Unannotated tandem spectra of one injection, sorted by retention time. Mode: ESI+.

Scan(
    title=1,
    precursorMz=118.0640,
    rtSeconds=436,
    mass=[76.920,94.925,95.925,104.920,110.935,113.002,115.940,118.065],
    h=[67,48,44,89,30,73,37,1000]
)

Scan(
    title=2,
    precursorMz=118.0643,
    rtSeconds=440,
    mass=[76.920,102.037,105.997,112.933,112.950,114.928,118.064],
    h=[58,29,44,26,81,40,1000]
)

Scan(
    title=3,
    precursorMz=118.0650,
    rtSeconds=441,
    mass=[76.916,94.927,96.989,104.919,112.935,114.951,116.003,118.065],
    h=[299,252,164,187,107,117,224,1000]
)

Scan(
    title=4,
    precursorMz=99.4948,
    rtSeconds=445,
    mass=[87.989,92.932,96.991,97.987],
    h=[192,185,1000,324]
)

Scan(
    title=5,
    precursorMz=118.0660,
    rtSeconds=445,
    mass=[76.922,104.921,118.065],
    h=[64,47,1000]
)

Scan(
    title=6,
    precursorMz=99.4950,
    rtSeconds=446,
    mass=[74.924,76.918,87.990,96.992,97.060,97.990],
    h=[39,59,171,1000,90,152]
)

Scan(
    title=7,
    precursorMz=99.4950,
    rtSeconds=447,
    mass=[78.984,87.990,96.993],
    h=[86,135,1000]
)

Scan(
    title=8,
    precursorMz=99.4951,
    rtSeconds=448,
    mass=[74.926,78.978,79.984,87.966,87.990,88.070,96.991,97.988],
    h=[87,141,145,50,403,50,1000,195]
)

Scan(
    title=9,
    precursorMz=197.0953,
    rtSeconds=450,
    mass=[82.931,101.003,102.920,109.057,111.062,124.090,151.038,154.043,156.147,169.105,190.928,197.097],
    h=[65,46,82,60,76,65,65,149,60,209,41,1000]
)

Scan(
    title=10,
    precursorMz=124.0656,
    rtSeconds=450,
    mass=[83.047,84.025,84.048,105.011,106.055,115.941,124.066],
    h=[48,23,12,5,61,13,1000]
)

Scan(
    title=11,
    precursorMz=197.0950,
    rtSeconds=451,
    mass=[82.053,98.044,122.068,124.094,137.941,138.080,140.043,149.939,153.038,154.051,155.055,169.100,180.068,197.096],
    h=[96,78,55,109,89,109,102,89,75,72,75,68,96,1000]
)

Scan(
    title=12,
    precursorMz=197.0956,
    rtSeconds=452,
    mass=[96.029,111.083,124.089,140.047,141.116,143.948,169.040,170.107,197.096],
    h=[85,92,81,64,149,68,64,122,1000]
)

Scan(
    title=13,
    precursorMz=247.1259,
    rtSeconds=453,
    mass=[120.059,124.064,133.077,135.945,148.061,160.059,186.974,187.094,191.017,202.096,204.054,206.118,218.094,247.127],
    h=[76,1000,90,93,150,73,76,93,103,76,110,86,80,90]
)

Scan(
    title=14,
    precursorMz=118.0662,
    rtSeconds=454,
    mass=[76.901,76.919,91.945,94.929,95.936,118.065],
    h=[51,107,70,27,35,1000]
)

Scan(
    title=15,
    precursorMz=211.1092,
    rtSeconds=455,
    mass=[86.081,98.045,114.073,149.080,151.046,152.097,154.048,155.128,166.090,168.045,178.942,183.124,200.970,211.107],
    h=[167,171,134,92,75,69,92,82,75,151,115,105,72,1000]
)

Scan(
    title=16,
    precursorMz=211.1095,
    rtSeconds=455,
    mass=[86.082,98.043,99.034,136.017,153.041,154.049,155.048,170.162,172.059,172.091,173.938,182.214,183.128,211.113],
    h=[86,111,179,86,79,65,82,115,90,136,93,65,75,1000]
)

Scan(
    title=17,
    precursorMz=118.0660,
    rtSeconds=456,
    mass=[76.921,112.938,114.965,118.066],
    h=[131,89,86,1000]
)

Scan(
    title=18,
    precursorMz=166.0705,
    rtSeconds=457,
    mass=[80.934,83.047,84.947,109.035,123.073,124.028,124.068,125.030,125.050,125.068,135.067,139.075,148.060,166.070],
    h=[33,51,39,28,46,36,720,30,121,155,34,61,46,1000]
)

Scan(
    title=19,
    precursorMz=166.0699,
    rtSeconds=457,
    mass=[83.045,84.032,95.044,97.036,97.064,120.060,124.068,125.035,125.051,148.044,148.062,166.071],
    h=[46,128,52,50,46,41,617,35,35,58,40,1000]
)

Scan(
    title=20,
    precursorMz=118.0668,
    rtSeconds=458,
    mass=[85.029,94.930,104.920,112.929,118.068],
    h=[130,301,63,81,1000]
)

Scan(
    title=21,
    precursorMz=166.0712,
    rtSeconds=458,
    mass=[84.031,85.036,106.994,111.036,120.061,124.066,125.067,138.011,139.064,148.061,149.091,166.070],
    h=[37,43,42,33,103,1000,230,42,38,40,32,774]
)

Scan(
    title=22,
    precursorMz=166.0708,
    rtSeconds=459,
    mass=[107.986,123.045,123.072,124.067,125.052,135.066,148.067,150.072,166.071],
    h=[26,35,62,670,135,26,124,55,1000]
)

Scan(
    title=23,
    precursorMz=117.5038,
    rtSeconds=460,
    mass=[76.921,112.935,114.936],
    h=[575,1000,532]
)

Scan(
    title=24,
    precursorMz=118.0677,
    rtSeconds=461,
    mass=[76.922,94.929,112.932,113.006,114.937,118.067],
    h=[170,73,32,53,55,1000]
)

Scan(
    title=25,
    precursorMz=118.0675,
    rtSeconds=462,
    mass=[76.917,94.910,94.928,118.067],
    h=[53,73,174,1000]
)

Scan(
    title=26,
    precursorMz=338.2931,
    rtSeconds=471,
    mass=[83.074,85.109,95.071,97.086,101.062,111.105,121.083,135.095,142.101,156.110,170.124,291.160,321.279,338.293],
    h=[237,119,381,130,140,288,180,176,166,212,194,180,291,1000]
)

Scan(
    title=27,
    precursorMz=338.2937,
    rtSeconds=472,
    mass=[83.074,97.074,97.089,109.085,111.066,114.075,128.085,137.112,149.112,226.187,303.263,321.273,322.269,338.293],
    h=[306,129,194,130,144,141,131,131,138,152,364,267,140,1000]
)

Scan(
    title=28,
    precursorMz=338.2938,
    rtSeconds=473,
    mass=[81.057,95.074,97.085,107.068,121.084,128.089,135.100,226.185,240.188,268.227,303.263,321.236,321.269,338.295],
    h=[97,132,145,94,132,118,105,118,87,132,123,97,334,1000]
)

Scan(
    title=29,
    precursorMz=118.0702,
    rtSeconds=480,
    mass=[94.934,112.951,118.071],
    h=[34,51,1000]
)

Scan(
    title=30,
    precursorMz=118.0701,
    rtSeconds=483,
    mass=[93.946,94.929,99.936,115.946,118.071],
    h=[39,170,48,33,1000]
)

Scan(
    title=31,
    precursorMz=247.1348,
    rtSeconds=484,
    mass=[85.090,124.071,125.073,132.039,148.067,163.036,164.886,165.088,189.096,206.091,212.085,222.952,228.056,230.872],
    h=[96,1000,132,96,92,101,83,114,83,136,88,83,79,83]
)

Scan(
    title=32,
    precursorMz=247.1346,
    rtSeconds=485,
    mass=[80.934,107.048,124.070,125.074,132.063,148.069,163.943,165.094,186.100,188.970,199.971,201.041,206.113,247.135],
    h=[92,55,1000,129,55,65,68,80,51,57,59,76,86,129]
)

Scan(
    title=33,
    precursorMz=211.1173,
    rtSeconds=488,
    mass=[86.084,115.951,119.046,128.091,151.055,153.104,154.061,165.041,168.054,175.054,184.070,185.150,196.113,211.116],
    h=[115,80,27,65,47,35,100,47,85,75,65,47,55,1000]
)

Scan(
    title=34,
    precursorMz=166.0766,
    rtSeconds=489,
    mass=[80.936,81.057,84.035,109.023,120.069,124.074,125.058,131.034,136.066,138.053,149.049,149.088,166.077],
    h=[30,67,37,65,50,961,69,34,32,50,58,39,1000]
)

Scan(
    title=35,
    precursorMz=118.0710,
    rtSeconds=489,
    mass=[76.922,99.090,112.941,118.070],
    h=[145,41,38,1000]
)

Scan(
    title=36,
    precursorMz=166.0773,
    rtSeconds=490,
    mass=[84.026,106.049,107.047,122.071,123.045,124.071,124.099,125.068,131.036,135.075,136.068,148.071,150.051,166.077],
    h=[56,44,143,58,43,1000,41,104,56,41,41,97,58,812]
)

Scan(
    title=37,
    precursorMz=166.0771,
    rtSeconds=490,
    mass=[79.045,83.050,84.033,84.072,124.071,125.058,125.094,126.045,126.999,148.070,166.077],
    h=[32,34,71,33,839,53,40,26,29,36,1000]
)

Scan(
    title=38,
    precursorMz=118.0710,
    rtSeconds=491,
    mass=[76.928,94.931,97.017,104.925,118.072],
    h=[71,207,85,65,1000]
)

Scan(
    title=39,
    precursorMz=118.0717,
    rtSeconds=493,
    mass=[117.946,117.969,118.071],
    h=[134,62,1000]
)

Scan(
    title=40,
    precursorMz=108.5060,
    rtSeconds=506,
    mass=[92.053,98.502,99.503,107.003],
    h=[661,1000,356,424]
)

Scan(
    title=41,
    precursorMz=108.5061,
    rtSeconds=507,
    mass=[106.005],
    h=[1000]
)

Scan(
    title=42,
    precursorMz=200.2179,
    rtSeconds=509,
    mass=[132.943,133.933,174.926,188.948,196.955,200.218],
    h=[66,47,121,82,148,1000]
)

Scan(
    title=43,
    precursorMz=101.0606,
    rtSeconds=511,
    mass=[88.993,97.962,97.997,101.061],
    h=[168,96,89,1000]
)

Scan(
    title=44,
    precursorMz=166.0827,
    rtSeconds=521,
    mass=[81.038,83.052,84.035,107.055,107.073,120.074,123.081,124.075,125.056,125.079,125.098,148.070,149.066,166.083],
    h=[42,93,51,86,54,54,37,979,56,128,45,97,40,1000]
)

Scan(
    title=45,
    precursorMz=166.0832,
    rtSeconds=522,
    mass=[84.038,107.051,108.055,121.131,123.061,123.080,124.076,125.061,148.071,166.083],
    h=[61,77,43,43,62,40,1000,321,54,987]
)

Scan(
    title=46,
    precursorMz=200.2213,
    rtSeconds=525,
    mass=[80.945,82.936,101.062,128.134,140.141,150.963,153.051,159.079,181.082,183.076,184.064,200.222],
    h=[121,62,72,49,82,62,69,98,56,114,52,1000]
)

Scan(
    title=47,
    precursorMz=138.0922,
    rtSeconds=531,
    mass=[97.072,110.064,121.067,122.044,123.047,123.077,138.093],
    h=[85,81,96,111,52,78,1000]
)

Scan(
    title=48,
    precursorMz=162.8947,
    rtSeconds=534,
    mass=[94.059,107.052,110.087,112.960,117.970,118.041,121.073,123.061,137.093,147.038,147.080,148.078,151.973,162.895],
    h=[472,377,340,340,453,415,509,434,358,396,509,1000,830,566]
)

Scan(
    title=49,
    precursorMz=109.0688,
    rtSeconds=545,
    mass=[78.995,97.000,109.067],
    h=[77,104,1000]
)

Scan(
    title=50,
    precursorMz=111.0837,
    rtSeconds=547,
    mass=[87.998,88.013,93.039,97.003,98.000,106.007,107.044,111.083],
    h=[149,140,60,441,60,600,121,1000]
)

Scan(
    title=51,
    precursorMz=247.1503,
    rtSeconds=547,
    mass=[80.943,83.057,124.079,125.081,135.959,137.958,149.072,150.951,159.086,165.101,177.119,188.084,189.101,206.989],
    h=[304,138,1000,248,59,51,66,51,64,61,107,54,82,54]
)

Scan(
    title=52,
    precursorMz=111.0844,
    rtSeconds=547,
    mass=[82.054,88.007,93.042,97.002,101.002,105.905,106.006,107.004,109.009,111.085],
    h=[71,92,80,572,69,30,288,55,76,1000]
)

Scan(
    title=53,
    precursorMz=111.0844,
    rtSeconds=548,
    mass=[87.994,88.996,97.004,98.007,106.004,107.006,111.083],
    h=[97,126,348,94,113,71,1000]
)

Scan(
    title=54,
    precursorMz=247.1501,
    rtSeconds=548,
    mass=[80.943,107.054,109.032,120.079,124.044,124.079,125.083,130.059,148.049,148.076,181.950,189.096,206.126,218.090],
    h=[35,48,59,50,35,1000,153,37,48,127,37,56,93,34]
)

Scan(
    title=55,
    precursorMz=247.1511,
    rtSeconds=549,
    mass=[80.942,98.053,124.078,125.038,125.084,127.928,132.059,139.094,148.074,158.014,173.093,176.981,189.100,245.148],
    h=[119,38,1000,66,74,43,43,49,117,62,34,60,66,38]
)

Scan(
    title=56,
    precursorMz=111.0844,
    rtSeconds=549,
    mass=[88.000,88.995,97.004,103.937,106.008,111.086],
    h=[170,66,390,61,414,1000]
)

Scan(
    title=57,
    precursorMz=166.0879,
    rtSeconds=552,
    mass=[84.041,102.963,107.053,107.960,123.064,123.085,124.080,125.075,139.089,139.113,148.081,150.077,166.089],
    h=[91,27,59,31,47,84,886,167,31,27,113,37,1000]
)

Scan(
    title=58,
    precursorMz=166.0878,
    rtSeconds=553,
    mass=[84.018,84.042,111.050,122.090,124.080,125.065,148.079,150.075,166.088],
    h=[45,31,28,28,906,127,37,29,1000]
)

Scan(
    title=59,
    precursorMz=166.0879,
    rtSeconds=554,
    mass=[83.054,84.039,107.058,109.072,120.047,120.069,124.079,125.064,125.082,126.063,132.062,148.075,149.063,166.088],
    h=[44,63,35,36,35,44,867,101,104,37,41,80,47,1000]
)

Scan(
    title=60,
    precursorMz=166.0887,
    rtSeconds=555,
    mass=[81.033,83.058,84.051,95.082,107.052,124.079,125.078,126.070,147.081,148.077,166.088],
    h=[24,33,32,21,64,668,126,30,21,43,1000]
)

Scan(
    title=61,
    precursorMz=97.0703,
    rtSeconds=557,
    mass=[96.054,97.070],
    h=[105,1000]
)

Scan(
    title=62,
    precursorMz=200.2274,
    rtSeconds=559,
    mass=[83.083,133.966,147.080,159.084,161.106,178.947,185.065,200.224],
    h=[72,79,76,79,51,43,51,1000]
)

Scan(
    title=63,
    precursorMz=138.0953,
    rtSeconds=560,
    mass=[78.927,80.941,94.069,96.076,98.066,121.064,122.076,123.073,138.096],
    h=[62,41,79,82,72,144,89,89,1000]
)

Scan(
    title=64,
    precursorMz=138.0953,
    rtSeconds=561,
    mass=[79.050,80.046,97.068,123.067,138.096],
    h=[77,84,58,36,1000]
)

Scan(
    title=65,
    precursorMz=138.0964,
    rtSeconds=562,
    mass=[80.929,80.943,81.040,96.073,110.082,121.071,138.094],
    h=[83,137,102,64,77,61,1000]
)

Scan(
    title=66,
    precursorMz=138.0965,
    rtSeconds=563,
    mass=[83.054,97.062,98.066,120.075,121.068,122.077,138.097],
    h=[46,89,92,167,170,96,1000]
)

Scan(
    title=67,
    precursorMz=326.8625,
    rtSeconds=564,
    mass=[90.973,91.060,101.068,123.107,158.957,198.098,210.878,211.138,219.088,243.873,261.886,268.157,315.194,325.315],
    h=[1000,96,108,131,265,115,142,104,104,104,81,112,108,115]
)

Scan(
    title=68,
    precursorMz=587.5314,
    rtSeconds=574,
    mass=[80.945,146.988,158.964,206.876,247.088,262.996,351.676,407.938,553.308,584.026,584.375,584.889,585.432,587.529],
    h=[34,12,14,16,10,10,11,13,11,13,24,14,14,1000]
)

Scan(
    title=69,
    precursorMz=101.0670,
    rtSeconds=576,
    mass=[101.067,101.092,101.102,101.244,101.351],
    h=[1000,117,130,42,50]
)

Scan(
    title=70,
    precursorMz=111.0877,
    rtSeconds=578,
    mass=[88.003,89.002,97.005,106.010,109.072,111.087],
    h=[122,47,93,47,52,1000]
)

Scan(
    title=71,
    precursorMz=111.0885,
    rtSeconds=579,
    mass=[97.007,106.013,109.014,111.090],
    h=[200,129,61,1000]
)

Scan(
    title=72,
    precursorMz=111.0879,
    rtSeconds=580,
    mass=[88.002,97.008,106.013,111.089],
    h=[105,103,213,1000]
)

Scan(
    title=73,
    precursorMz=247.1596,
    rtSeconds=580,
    mass=[80.942,124.025,124.049,124.082,125.082,135.958,146.091,148.079,163.091,165.114,181.963,189.111,191.069,204.126],
    h=[74,59,103,1000,148,100,89,103,122,133,78,74,74,122]
)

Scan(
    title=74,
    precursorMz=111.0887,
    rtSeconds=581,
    mass=[83.060,90.000,97.006,98.002,106.012,107.010,109.019,111.088],
    h=[61,48,110,45,55,57,73,1000]
)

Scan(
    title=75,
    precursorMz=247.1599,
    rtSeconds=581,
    mass=[80.942,90.974,107.058,124.083,125.091,135.064,163.965,180.166,181.975,189.111,200.991,206.131,211.078,247.158],
    h=[65,48,48,1000,82,46,84,52,82,44,56,88,44,123]
)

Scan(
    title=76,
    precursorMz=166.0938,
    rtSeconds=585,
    mass=[83.057,84.042,107.034,107.965,124.083,125.037,125.083,137.097,147.089,148.081,149.063,149.102,166.094],
    h=[35,84,30,37,936,42,148,53,31,81,62,32,1000]
)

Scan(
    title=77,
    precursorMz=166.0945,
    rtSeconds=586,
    mass=[83.058,84.043,107.061,108.005,109.082,120.074,123.080,124.084,125.075,137.093,139.116,147.084,148.086,166.094],
    h=[83,88,33,33,31,32,50,962,114,40,33,49,101,1000]
)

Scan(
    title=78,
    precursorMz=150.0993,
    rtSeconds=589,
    mass=[81.042,82.947,95.060,108.070,109.075,110.051,110.072,112.034,122.081,133.075,134.064,140.090,150.101],
    h=[103,85,114,136,55,78,199,103,63,85,188,96,1000]
)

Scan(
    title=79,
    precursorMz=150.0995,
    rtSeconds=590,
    mass=[80.946,82.944,104.994,108.988,109.075,110.066,110.081,116.045,121.073,123.073,132.042,133.075,136.090,150.100],
    h=[111,230,95,99,143,75,79,107,151,87,99,119,107,1000]
)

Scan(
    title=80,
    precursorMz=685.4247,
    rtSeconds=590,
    mass=[81.033,99.083,191.849,215.143,251.023,252.042,291.821,308.291,486.065,496.259,497.268,615.582,665.446,685.424],
    h=[11,8,8,9,12,12,9,17,11,13,9,9,10,1000]
)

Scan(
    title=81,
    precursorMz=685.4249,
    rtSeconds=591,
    mass=[496.267,608.376,609.379,665.455,685.424],
    h=[5,8,8,11,1000]
)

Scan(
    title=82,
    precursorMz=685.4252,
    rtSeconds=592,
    mass=[665.453,685.426],
    h=[9,1000]
)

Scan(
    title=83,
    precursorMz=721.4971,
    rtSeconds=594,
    mass=[327.074,439.198,495.258,496.261,551.323,607.386,663.445,664.448,685.427,686.431],
    h=[81,38,116,35,31,36,151,47,1000,149]
)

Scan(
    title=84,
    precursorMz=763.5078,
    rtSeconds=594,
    mass=[97.074,101.069,102.072,102.125],
    h=[110,1000,35,175]
)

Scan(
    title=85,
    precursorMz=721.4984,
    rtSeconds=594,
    mass=[327.080,383.140,439.200,495.264,607.380,608.385,663.445,664.449,685.426,686.433],
    h=[30,54,60,110,79,41,194,106,1000,191]
)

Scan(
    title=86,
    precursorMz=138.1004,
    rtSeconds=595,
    mass=[79.033,83.062,84.056,94.067,96.078,110.073,121.062,123.051,138.102],
    h=[69,83,75,58,44,125,47,102,1000]
)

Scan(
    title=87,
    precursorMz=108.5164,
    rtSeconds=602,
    mass=[86.009,87.002,88.951,91.942,92.947,95.949,95.981,96.006,97.007,97.997,98.874,105.010,106.013,107.013],
    h=[117,758,61,53,114,117,114,678,1000,106,72,170,901,87]
)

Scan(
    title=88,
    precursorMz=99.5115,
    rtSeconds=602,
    mass=[79.001,87.004,88.003,89.002,93.001,97.009,98.005],
    h=[56,57,263,30,36,1000,168]
)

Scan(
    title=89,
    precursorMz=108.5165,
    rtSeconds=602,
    mass=[78.005,86.005,87.003,95.010,96.008,97.009,97.954,98.012,104.017,105.015,106.014],
    h=[38,76,783,55,1000,171,34,51,68,175,195]
)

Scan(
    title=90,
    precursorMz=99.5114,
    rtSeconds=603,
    mass=[74.937,87.002,88.004,96.009,97.009,98.006],
    h=[67,92,231,85,1000,152]
)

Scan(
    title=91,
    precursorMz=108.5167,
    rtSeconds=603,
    mass=[86.006,87.004,90.947,95.011,96.009,97.008,98.014,99.015,105.014,106.013],
    h=[62,1000,30,65,979,87,43,37,142,48]
)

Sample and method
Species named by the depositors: Escherichia coli
Instrument: maXis 4G
Material: culture supernatant
Medium: tryptic soy broth
Extract: solid-phase extraction, methanol eluate
Project: AMG Bloom Attack
